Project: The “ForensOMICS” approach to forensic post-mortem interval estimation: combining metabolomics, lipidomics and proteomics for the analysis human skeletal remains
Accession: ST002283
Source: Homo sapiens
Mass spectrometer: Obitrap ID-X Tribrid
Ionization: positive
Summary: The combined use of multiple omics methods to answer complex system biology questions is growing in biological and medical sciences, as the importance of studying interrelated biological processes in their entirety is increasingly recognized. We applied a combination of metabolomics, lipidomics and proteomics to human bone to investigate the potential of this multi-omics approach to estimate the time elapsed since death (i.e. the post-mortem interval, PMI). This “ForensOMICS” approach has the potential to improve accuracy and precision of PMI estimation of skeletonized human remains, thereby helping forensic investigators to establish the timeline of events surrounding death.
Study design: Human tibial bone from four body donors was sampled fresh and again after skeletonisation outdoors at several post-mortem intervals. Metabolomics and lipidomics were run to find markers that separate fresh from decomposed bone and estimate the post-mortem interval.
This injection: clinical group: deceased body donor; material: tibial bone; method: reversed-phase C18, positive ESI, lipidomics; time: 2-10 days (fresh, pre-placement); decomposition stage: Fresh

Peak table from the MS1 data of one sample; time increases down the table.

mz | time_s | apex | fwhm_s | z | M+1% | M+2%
844.0840 | 21 | 4.8e5 | 4 | - | - | -
554.4624 | 21 | 4.6e5 | 5 | - | - | -
1168.8480 | 21 | 4.6e5 | 2 | 1 | 45 | 19
992.7442 | 21 | 4.5e5 | 15 | - | - | -
793.0635 | 21 | 4.2e5 | 2 | - | - | -
1052.7655 | 21 | 4.1e5 | 4 | - | - | -
422.3845 | 47 | 1.2e6 | 15 | - | - | -
540.4468 | 47 | 1.1e6 | 6 | - | - | -
799.5567 | 47 | 1.1e6 | 8 | - | - | -
452.3950 | 47 | 1.0e6 | 13 | 1 | 24 | -
510.4363 | 47 | 1.0e6 | 5 | - | - | -
466.4103 | 47 | 1.0e6 | 6 | - | - | -
505.3900 | 47 | 1.0e6 | 6 | - | - | -
408.3688 | 47 | 8.8e5 | 6 | - | - | -
554.4623 | 47 | 8.3e5 | 5 | - | - | -
843.5820 | 47 | 8.2e5 | 4 | - | - | -
880.1125 | 47 | 7.4e5 | 6 | - | - | -
821.5694 | 47 | 6.8e5 | 13 | - | - | -
860.6655 | 47 | 5.5e5 | 17 | - | - | -
771.0508 | 47 | 5.0e5 | 2 | - | - | -
673.4943 | 47 | 4.9e5 | 5 | 1 | 63 | -
716.5150 | 47 | 4.7e5 | 8 | - | - | -
901.6240 | 47 | 4.7e5 | 6 | - | - | -
622.1045 | 47 | 4.6e5 | 12 | - | - | -
580.4291 | 47 | 4.5e5 | 6 | - | - | -
585.4414 | 47 | 4.4e5 | 2 | 1 | 41 | -
695.5100 | 47 | 4.3e5 | 2 | - | - | -
660.9855 | 47 | 4.2e5 | 6 | 2 | 40 | -
510.4002 | 47 | 4.1e5 | 6 | - | - | -
629.4676 | 47 | 4.0e5 | 6 | - | - | -
496.4211 | 49 | 1.3e6 | 6 | - | - | -
835.5849 | 49 | 1.3e6 | 5 | 2 | 89 | -
616.4580 | 49 | 1.2e6 | 6 | - | - | -
814.5754 | 49 | 8.9e5 | 4 | - | - | -
822.0713 | 49 | 7.0e5 | 5 | - | - | -
364.3424 | 49 | 6.6e5 | 6 | - | - | -
879.6106 | 49 | 6.3e5 | 5 | 1 | 61 | -
904.6915 | 49 | 6.0e5 | 5 | - | - | -
513.8888 | 49 | 5.6e5 | 16 | - | - | -
1036.7700 | 49 | 5.6e5 | 5 | 1 | 60 | 15
1080.7964 | 49 | 5.5e5 | 5 | - | - | -
902.1260 | 49 | 5.3e5 | 4 | 1 | 19 | -
761.5465 | 49 | 5.2e5 | 4 | - | - | -
1124.8231 | 49 | 5.0e5 | 5 | 1 | 69 | 20
816.6397 | 49 | 5.0e5 | 6 | - | - | -
666.1309 | 49 | 4.6e5 | 2 | - | - | -
614.4474 | 49 | 4.6e5 | 6 | - | - | -
578.4134 | 49 | 4.4e5 | 11 | - | - | -
651.4553 | 49 | 4.3e5 | 6 | 3 | 61 | -
923.6366 | 49 | 4.2e5 | 3 | 2 | 98 | -
664.4619 | 49 | 4.1e5 | 6 | - | - | -
920.6866 | 49 | 4.0e5 | 6 | 1 | 59 | -
876.6607 | 49 | 4.0e5 | 5 | - | - | -
378.3586 | 53 | 8.4e5 | 8 | - | - | -
778.5468 | 54 | 5.0e5 | 27 | - | - | -
554.4625 | 63 | 5.3e5 | 6 | - | - | -
1124.8221 | 87 | 4.3e5 | 6 | - | - | -
611.0530 | 90 | 6.2e5 | 5 | 3 | 67 | -
581.7022 | 90 | 8.4e5 | 4 | - | - | -
625.7288 | 90 | 5.3e5 | 5 | 3 | 83 | -
523.0010 | 91 | 8.5e5 | 4 | 3 | 112 | -
508.3257 | 91 | 8.2e5 | 6 | 3 | 79 | -
731.4581 | 92 | 2.1e6 | 3 | 2 | 80 | -
687.4317 | 92 | 2.0e6 | 5 | 2 | 48 | -
709.4447 | 92 | 2.0e6 | 5 | 2 | 60 | -
753.4707 | 92 | 1.8e6 | 4 | 2 | 75 | -
797.4969 | 92 | 1.7e6 | 3 | 2 | 64 | -
775.4837 | 92 | 1.7e6 | 4 | 2 | 55 | -
819.5095 | 92 | 1.4e6 | 4 | 2 | 93 | -
841.5224 | 92 | 1.0e6 | 5 | 2 | 81 | -
567.3614 | 92 | 1.0e6 | 6 | - | - | -
863.5351 | 92 | 9.7e5 | 3 | 2 | 87 | -
537.6761 | 92 | 9.1e5 | 5 | 3 | 67 | -
596.3779 | 92 | 7.5e5 | 5 | 3 | 106 | -
567.0267 | 92 | 6.1e5 | 7 | - | - | -
567.6956 | 92 | 4.5e5 | 4 | - | - | -
643.4056 | 92 | 1.3e6 | 7 | 2 | 59 | -
552.3515 | 92 | 1.1e6 | 4 | 3 | 72 | -
493.6504 | 92 | 8.4e5 | 3 | - | - | -
969.4782 | 92 | 4.4e5 | 3 | - | - | -
665.4188 | 93 | 1.3e6 | 5 | 2 | 81 | -
478.9749 | 93 | 7.6e5 | 3 | 3 | 77 | -
582.0367 | 93 | 7.1e5 | 7 | 3 | 67 | -
743.4024 | 93 | 5.6e5 | 5 | - | - | -
919.4581 | 93 | 5.3e5 | 5 | - | - | -
934.4656 | 93 | 4.5e5 | 6 | - | - | -
1023.5303 | 93 | 4.3e5 | 6 | - | - | -
523.6696 | 93 | 5.1e5 | 3 | - | - | -
464.2993 | 94 | 4.0e5 | 5 | 3 | 123 | -
621.3922 | 94 | 1.1e6 | 7 | 2 | 78 | -
493.9849 | 94 | 8.6e5 | 5 | - | - | -
810.4133 | 94 | 5.6e5 | 5 | - | - | -
659.3580 | 94 | 5.2e5 | 5 | - | - | -
987.4937 | 94 | 5.0e5 | 6 | - | - | -
1129.5715 | 94 | 4.1e5 | 3 | - | - | -
629.3376 | 95 | 6.2e5 | 10 | - | - | -
555.3529 | 95 | 5.5e5 | 6 | - | - | -
1028.5323 | 95 | 4.6e5 | 7 | - | - | -
751.4141 | 95 | 4.5e5 | 7 | - | - | -
445.2884 | 96 | 9.4e5 | 7 | - | - | -
630.3451 | 96 | 7.8e5 | 5 | - | - | -
725.3571 | 96 | 5.2e5 | 5 | - | - | -
707.3841 | 96 | 4.8e5 | 3 | - | - | -
721.3659 | 96 | 7.4e5 | 4 | - | - | -
723.3780 | 96 | 7.0e5 | 5 | - | - | -
533.3402 | 96 | 6.9e5 | 7 | - | - | -
696.3670 | 96 | 6.4e5 | 7 | - | - | -
797.4291 | 96 | 6.2e5 | 7 | - | - | -
857.4486 | 96 | 5.6e5 | 9 | - | - | -
609.3001 | 96 | 5.3e5 | 4 | - | - | -
903.4619 | 96 | 5.1e5 | 6 | - | - | -
938.4883 | 96 | 4.8e5 | 6 | - | - | -
625.3334 | 96 | 4.8e5 | 6 | - | - | -
737.3966 | 96 | 4.7e5 | 7 | - | - | -
797.8958 | 96 | 4.5e5 | 7 | - | - | -
595.3211 | 97 | 1.0e6 | 4 | - | - | -
722.3834 | 97 | 9.3e5 | 4 | - | - | -
423.2755 | 97 | 8.2e5 | 2 | - | - | -
511.3274 | 97 | 8.2e5 | 4 | - | - | -
805.4199 | 97 | 7.7e5 | 7 | - | - | -
489.3145 | 97 | 7.4e5 | 5 | 2 | 68 | -
916.5667 | 97 | 7.2e5 | 4 | - | - | -
856.4333 | 97 | 7.2e5 | 3 | - | - | -
678.3582 | 97 | 7.1e5 | 4 | - | - | -
748.4003 | 97 | 6.9e5 | 4 | - | - | -
848.4280 | 97 | 6.8e5 | 5 | - | - | -
664.3442 | 97 | 6.8e5 | 4 | - | - | -
708.3693 | 97 | 6.4e5 | 4 | - | - | -
862.4390 | 97 | 6.4e5 | 2 | - | - | -
749.4012 | 97 | 6.3e5 | 4 | - | - | -
793.4234 | 97 | 6.2e5 | 5 | - | - | -
850.4427 | 97 | 5.9e5 | 6 | - | - | -
789.4252 | 97 | 5.8e5 | 6 | - | - | -
637.3314 | 97 | 5.6e5 | 6 | - | - | -
791.3991 | 97 | 5.5e5 | 7 | - | - | -
764.4072 | 97 | 5.5e5 | 4 | - | - | -
639.3461 | 97 | 5.4e5 | 4 | - | - | -
867.4340 | 97 | 5.3e5 | 4 | - | - | -
926.4774 | 97 | 5.0e5 | 4 | - | - | -
841.4195 | 97 | 4.4e5 | 5 | - | - | -
495.7961 | 97 | 4.2e5 | 3 | - | - | -
602.3295 | 97 | 4.1e5 | 8 | - | - | -
569.3138 | 97 | 2.4e6 | 6 | - | - | -
740.4625 | 97 | 2.2e6 | 3 | 1 | 40 | -
784.4885 | 97 | 2.0e6 | 3 | - | - | -
828.5146 | 97 | 1.9e6 | 3 | - | - | -
872.5403 | 97 | 1.0e6 | 3 | - | - | -
651.3462 | 97 | 9.5e5 | 5 | 1 | 51 | -
609.3386 | 97 | 8.9e5 | 4 | - | - | -
611.3153 | 97 | 8.4e5 | 4 | - | - | -
779.4069 | 97 | 8.2e5 | 5 | - | - | -
599.3793 | 97 | 8.1e5 | 7 | 2 | 60 | -
807.4347 | 97 | 7.6e5 | 7 | - | - | -
720.3680 | 97 | 7.6e5 | 4 | - | - | -
577.3661 | 97 | 7.5e5 | 7 | 2 | 72 | -
665.3645 | 97 | 6.9e5 | 7 | - | - | -
770.3826 | 97 | 6.6e5 | 5 | - | - | -
676.3450 | 97 | 6.5e5 | 6 | - | - | -
607.3208 | 97 | 6.3e5 | 5 | - | - | -
510.2678 | 97 | 6.3e5 | 3 | - | - | -
690.3570 | 97 | 5.9e5 | 3 | - | - | -
527.4345 | 97 | 5.7e5 | 3 | - | - | -
688.3434 | 97 | 5.2e5 | 6 | - | - | -
578.2931 | 97 | 5.1e5 | 5 | - | - | -
772.4014 | 97 | 5.0e5 | 6 | - | - | -
804.4295 | 97 | 4.5e5 | 6 | - | - | -
622.3990 | 97 | 4.4e5 | 9 | - | - | -
524.2833 | 98 | 1.1e6 | 2 | - | - | -
692.3725 | 98 | 9.7e5 | 5 | 1 | 50 | -
467.3008 | 98 | 7.6e5 | 5 | - | - | -
441.2471 | 98 | 7.5e5 | 7 | - | - | -
663.3466 | 98 | 6.8e5 | 5 | - | - | -
540.2777 | 98 | 6.6e5 | 3 | - | - | -
694.3863 | 98 | 6.4e5 | 6 | - | - | -
537.2665 | 98 | 6.4e5 | 5 | - | - | -
439.2301 | 98 | 5.4e5 | 6 | - | - | -
538.2628 | 98 | 4.9e5 | 3 | - | - | -
495.2564 | 98 | 9.0e5 | 3 | - | - | -
538.2995 | 98 | 8.1e5 | 6 | - | - | -
497.2721 | 98 | 7.5e5 | 5 | - | - | -
453.2463 | 98 | 7.0e5 | 5 | - | - | -
552.2785 | 98 | 6.4e5 | 7 | - | - | -
637.3672 | 98 | 6.2e5 | 6 | - | - | -
354.2138 | 98 | 6.2e5 | 7 | - | - | -
540.3133 | 98 | 5.8e5 | 4 | - | - | -
384.1881 | 98 | 5.8e5 | 6 | - | - | -
621.3358 | 98 | 5.8e5 | 6 | - | - | -
847.4336 | 98 | 5.7e5 | 6 | - | - | -
581.3061 | 98 | 5.3e5 | 6 | - | - | -
554.2931 | 98 | 5.3e5 | 4 | - | - | -
781.4240 | 98 | 4.9e5 | 6 | - | - | -
491.2235 | 98 | 4.9e5 | 5 | - | - | -
777.4243 | 98 | 4.8e5 | 3 | - | - | -
467.2617 | 99 | 1.3e6 | 4 | - | - | -
382.2092 | 99 | 8.7e5 | 6 | - | - | -
550.2984 | 99 | 7.7e5 | 6 | - | - | -
552.3151 | 99 | 7.6e5 | 6 | - | - | -
509.2718 | 99 | 7.1e5 | 7 | - | - | -
566.2937 | 99 | 6.9e5 | 7 | - | - | -
560.2810 | 99 | 6.9e5 | 5 | - | - | -
384.2247 | 99 | 6.8e5 | 7 | - | - | -
659.3155 | 99 | 6.7e5 | 5 | - | - | -
455.2619 | 99 | 6.6e5 | 6 | - | - | -
410.2038 | 99 | 5.8e5 | 6 | - | - | -
602.2921 | 99 | 5.7e5 | 6 | - | - | -
715.3766 | 99 | 5.5e5 | 6 | - | - | -
505.2399 | 99 | 5.4e5 | 3 | - | - | -
440.2143 | 99 | 5.3e5 | 5 | - | - | -
635.3515 | 99 | 5.3e5 | 8 | - | - | -
592.3090 | 99 | 5.2e5 | 3 | - | - | -
702.3559 | 99 | 5.2e5 | 6 | - | - | -
611.3519 | 99 | 5.1e5 | 6 | - | - | -
370.2093 | 99 | 5.0e5 | 7 | - | - | -
380.1929 | 99 | 4.9e5 | 6 | - | - | -
469.2775 | 99 | 4.9e5 | 7 | - | - | -
718.3866 | 99 | 4.9e5 | 3 | - | - | -
520.2883 | 99 | 4.8e5 | 6 | - | - | -
643.3188 | 99 | 4.8e5 | 6 | - | - | -
687.3458 | 99 | 4.8e5 | 6 | - | - | -
597.2994 | 99 | 4.6e5 | 4 | - | - | -
451.2312 | 99 | 4.5e5 | 6 | - | - | -
645.3341 | 99 | 4.5e5 | 10 | - | - | -
522.2683 | 99 | 4.5e5 | 6 | - | - | -
706.3923 | 99 | 4.2e5 | 4 | - | - | -
644.3484 | 99 | 4.1e5 | 8 | - | - | -
489.2442 | 99 | 1.1e6 | 5 | - | - | -
623.3509 | 99 | 8.5e5 | 4 | - | - | -
392.1917 | 99 | 7.9e5 | 4 | - | - | -
649.3314 | 99 | 7.9e5 | 7 | - | - | -
666.3572 | 99 | 7.5e5 | 3 | - | - | -
475.2282 | 99 | 7.1e5 | 5 | - | - | -
398.2038 | 99 | 7.1e5 | 6 | - | - | -
434.2018 | 99 | 7.0e5 | 4 | - | - | -
742.3881 | 99 | 6.9e5 | 6 | - | - | -
580.3093 | 99 | 6.7e5 | 3 | - | - | -
465.2456 | 99 | 6.5e5 | 3 | - | - | -
661.3668 | 99 | 6.5e5 | 5 | - | - | -
511.2876 | 99 | 6.4e5 | 7 | - | - | -
420.1866 | 99 | 6.3e5 | 3 | - | - | -
718.3514 | 99 | 5.7e5 | 6 | - | - | -
467.2258 | 99 | 5.7e5 | 10 | - | - | -
694.3513 | 99 | 5.5e5 | 4 | - | - | -
522.3033 | 99 | 5.5e5 | 4 | - | - | -
368.1935 | 99 | 5.3e5 | 5 | - | - | -
562.2977 | 99 | 5.2e5 | 5 | - | - | -
548.2816 | 99 | 5.2e5 | 6 | - | - | -
730.3512 | 99 | 5.1e5 | 6 | - | - | -
689.9937 | 99 | 5.1e5 | 5 | - | - | -
493.2406 | 99 | 4.9e5 | 4 | - | - | -
590.2915 | 99 | 4.9e5 | 5 | - | - | -
619.3208 | 99 | 4.7e5 | 7 | - | - | -
422.2032 | 99 | 4.7e5 | 7 | - | - | -
616.3075 | 99 | 4.7e5 | 7 | - | - | -
765.4282 | 99 | 4.6e5 | 4 | - | - | -
572.2813 | 99 | 4.6e5 | 5 | - | - | -
590.3294 | 99 | 4.6e5 | 10 | - | - | -
820.4338 | 99 | 4.4e5 | 4 | - | - | -
700.3738 | 99 | 4.4e5 | 6 | - | - | -
491.2608 | 99 | 4.2e5 | 7 | - | - | -
390.1757 | 99 | 3.9e5 | 5 | - | - | -
613.3405 | 100 | 1.7e6 | 5 | - | - | -
569.2953 | 100 | 1.6e6 | 4 | 1 | 57 | -
424.2197 | 100 | 1.1e6 | 7 | - | - | -
396.2246 | 100 | 9.9e5 | 7 | - | - | -
415.2543 | 100 | 9.9e5 | 5 | - | - | -
657.3669 | 100 | 9.4e5 | 4 | - | - | -
376.1965 | 100 | 9.0e5 | 7 | - | - | -
531.3865 | 100 | 7.8e5 | 4 | - | - | -
701.3921 | 100 | 7.5e5 | 4 | - | - | -
714.3559 | 100 | 7.4e5 | 3 | - | - | -
412.2196 | 100 | 7.4e5 | 7 | - | - | -
426.2352 | 100 | 6.7e5 | 6 | - | - | -
477.2445 | 100 | 6.6e5 | 5 | - | - | -
406.2075 | 100 | 6.3e5 | 7 | - | - | -
517.2390 | 100 | 6.1e5 | 5 | - | - | -
689.3597 | 100 | 6.0e5 | 3 | - | - | -
631.3193 | 100 | 5.9e5 | 6 | - | - | -
578.3737 | 100 | 5.7e5 | 6 | - | - | -
659.3489 | 100 | 5.6e5 | 4 | - | - | -
436.2191 | 100 | 5.4e5 | 4 | - | - | -
519.2547 | 100 | 5.4e5 | 6 | - | - | -
606.3244 | 100 | 5.2e5 | 7 | - | - | -
533.2703 | 100 | 5.2e5 | 6 | - | - | -
473.2496 | 100 | 4.9e5 | 8 | - | - | -
546.2657 | 100 | 4.8e5 | 5 | - | - | -
756.3688 | 100 | 4.4e5 | 8 | - | - | -
549.2658 | 100 | 4.4e5 | 4 | - | - | -
744.3670 | 100 | 4.3e5 | 3 | - | - | -
487.2289 | 100 | 4.3e5 | 3 | - | - | -
545.2700 | 100 | 4.2e5 | 6 | - | - | -
518.2722 | 100 | 4.0e5 | 6 | - | - | -
503.2606 | 101 | 7.3e5 | 6 | - | - | -
447.2339 | 101 | 7.2e5 | 7 | - | - | -
531.2549 | 101 | 6.6e5 | 5 | - | - | -
404.1914 | 101 | 6.6e5 | 5 | - | - | -
363.1647 | 101 | 6.1e5 | 6 | - | - | -
493.2766 | 101 | 4.3e5 | 7 | - | - | -
521.2715 | 101 | 4.2e5 | 8 | - | - | -
588.2767 | 101 | 4.1e5 | 7 | - | - | -
633.3354 | 101 | 4.1e5 | 6 | - | - | -
497.2365 | 101 | 2.3e6 | 4 | - | - | -
497.2176 | 101 | 2.0e6 | 3 | - | - | -
363.2002 | 101 | 2.0e6 | 5 | - | - | -
365.1579 | 101 | 1.9e6 | 3 | - | - | -
490.3226 | 101 | 1.8e6 | 7 | - | - | -
407.2260 | 101 | 1.3e6 | 4 | - | - | -
541.2431 | 101 | 1.3e6 | 4 | - | - | -
451.2519 | 101 | 1.3e6 | 3 | 1 | 49 | -
652.3908 | 101 | 1.3e6 | 3 | 1 | 45 | -
541.2625 | 101 | 1.2e6 | 3 | 1 | 47 | -
534.3483 | 101 | 1.1e6 | 6 | - | - | -
419.1906 | 101 | 1.1e6 | 5 | - | - | -
460.3124 | 101 | 1.0e6 | 8 | - | - | -
418.2070 | 101 | 8.9e5 | 5 | - | - | -
504.3384 | 101 | 8.4e5 | 6 | - | - | -
511.2513 | 101 | 8.2e5 | 7 | - | - | -
446.2019 | 101 | 7.4e5 | 5 | - | - | -
630.3219 | 101 | 7.2e5 | 6 | - | - | -
487.3609 | 101 | 6.9e5 | 7 | - | - | -
408.2248 | 101 | 6.6e5 | 6 | - | - | -
614.3248 | 101 | 6.3e5 | 4 | - | - | -
420.2231 | 101 | 6.3e5 | 7 | - | - | -
389.1807 | 101 | 6.0e5 | 5 | - | - | -
448.2179 | 101 | 5.7e5 | 7 | - | - | -
673.3294 | 101 | 5.7e5 | 7 | - | - | -
474.2337 | 101 | 5.5e5 | 7 | - | - | -
412.2559 | 101 | 5.5e5 | 8 | - | - | -
523.2881 | 101 | 5.2e5 | 8 | - | - | -
404.2283 | 101 | 5.2e5 | 8 | - | - | -
353.1822 | 101 | 5.2e5 | 8 | - | - | -
370.2458 | 101 | 5.1e5 | 6 | - | - | -
392.2284 | 101 | 4.8e5 | 7 | - | - | -
629.2984 | 101 | 4.7e5 | 7 | - | - | -
586.2951 | 101 | 4.4e5 | 5 | - | - | -
460.2180 | 101 | 4.3e5 | 7 | - | - | -
361.1855 | 101 | 4.3e5 | 7 | - | - | -
639.3873 | 101 | 4.3e5 | 3 | - | - | -
428.2503 | 101 | 4.2e5 | 7 | - | - | -
647.3521 | 101 | 4.2e5 | 5 | - | - | -
772.4694 | 101 | 4.1e5 | 5 | - | - | -
462.2338 | 101 | 4.1e5 | 6 | - | - | -
368.2297 | 101 | 4.1e5 | 6 | - | - | -
728.4429 | 101 | 4.0e5 | 5 | - | - | -
548.3644 | 101 | 4.0e5 | 8 | - | - | -
572.3177 | 101 | 4.0e5 | 7 | - | - | -
409.1841 | 102 | 2.2e6 | 3 | - | - | -
667.4143 | 102 | 7.6e5 | 6 | - | - | -
378.2124 | 102 | 6.0e5 | 6 | - | - | -
517.2754 | 102 | 5.7e5 | 7 | - | - | -
375.1649 | 102 | 5.6e5 | 6 | - | - | -
365.1812 | 102 | 4.7e5 | 6 | - | - | -
608.3393 | 102 | 4.3e5 | 7 | - | - | -
623.3876 | 102 | 1.7e6 | 4 | 2 | 54 | -
574.3796 | 102 | 1.7e6 | 6 | 1 | 28 | -
353.1994 | 102 | 1.6e6 | 5 | 1 | 21 | 64
453.1922 | 102 | 1.4e6 | 5 | - | - | -
409.1662 | 102 | 1.2e6 | 2 | - | - | -
416.2861 | 102 | 1.1e6 | 7 | - | - | -
645.4005 | 102 | 1.1e6 | 4 | 2 | 60 | -
397.2086 | 102 | 1.1e6 | 7 | - | - | -
531.3566 | 102 | 1.1e6 | 6 | - | - | -
618.4054 | 102 | 1.0e6 | 6 | - | - | -
579.8627 | 102 | 9.8e5 | 7 | - | - | -
355.2343 | 102 | 9.4e5 | 5 | - | - | -
495.2930 | 102 | 9.0e5 | 6 | - | - | -
475.2647 | 102 | 8.8e5 | 7 | - | - | -
377.1805 | 102 | 8.5e5 | 6 | - | - | -
397.2253 | 102 | 8.1e5 | 5 | - | - | -
367.1982 | 102 | 7.6e5 | 7 | - | - | -
453.3442 | 102 | 7.2e5 | 6 | - | - | -
369.2139 | 102 | 6.8e5 | 4 | - | - | -
410.2401 | 102 | 6.3e5 | 7 | - | - | -
398.2405 | 102 | 6.3e5 | 7 | - | - | -
640.3898 | 102 | 5.9e5 | 3 | - | - | -
416.2681 | 102 | 5.9e5 | 5 | - | - | -
689.4263 | 102 | 5.8e5 | 3 | - | - | -
381.2139 | 102 | 5.7e5 | 7 | - | - | -
383.1932 | 102 | 5.6e5 | 8 | - | - | -
492.2448 | 102 | 5.4e5 | 6 | - | - | -
353.2186 | 102 | 5.3e5 | 8 | - | - | -
386.2401 | 102 | 5.2e5 | 6 | - | - | -
374.1807 | 102 | 4.9e5 | 3 | - | - | -
453.2825 | 102 | 4.7e5 | 6 | - | - | -
631.3527 | 102 | 4.6e5 | 6 | - | - | -
422.2397 | 102 | 4.3e5 | 8 | - | - | -
359.1697 | 102 | 4.1e5 | 4 | - | - | -
601.8757 | 103 | 8.2e5 | 6 | - | - | -
440.2501 | 103 | 4.2e5 | 9 | - | - | -
491.2833 | 103 | 1.3e6 | 3 | - | - | -
535.3091 | 103 | 9.4e5 | 4 | - | - | -
463.2310 | 104 | 1.9e6 | 5 | 1 | 22 | -
579.3613 | 104 | 1.6e6 | 6 | - | - | -
507.2565 | 104 | 1.6e6 | 3 | 1 | 32 | -
447.2571 | 104 | 1.5e6 | 3 | - | - | -
551.2831 | 104 | 1.1e6 | 3 | - | - | -
595.3093 | 104 | 7.2e5 | 5 | - | - | -
383.2297 | 104 | 6.0e5 | 7 | - | - | -
985.5113 | 104 | 5.3e5 | 5 | - | - | -
405.2118 | 104 | 4.9e5 | 6 | - | - | -
1052.6353 | 104 | 4.8e5 | 6 | 1 | 62 | -
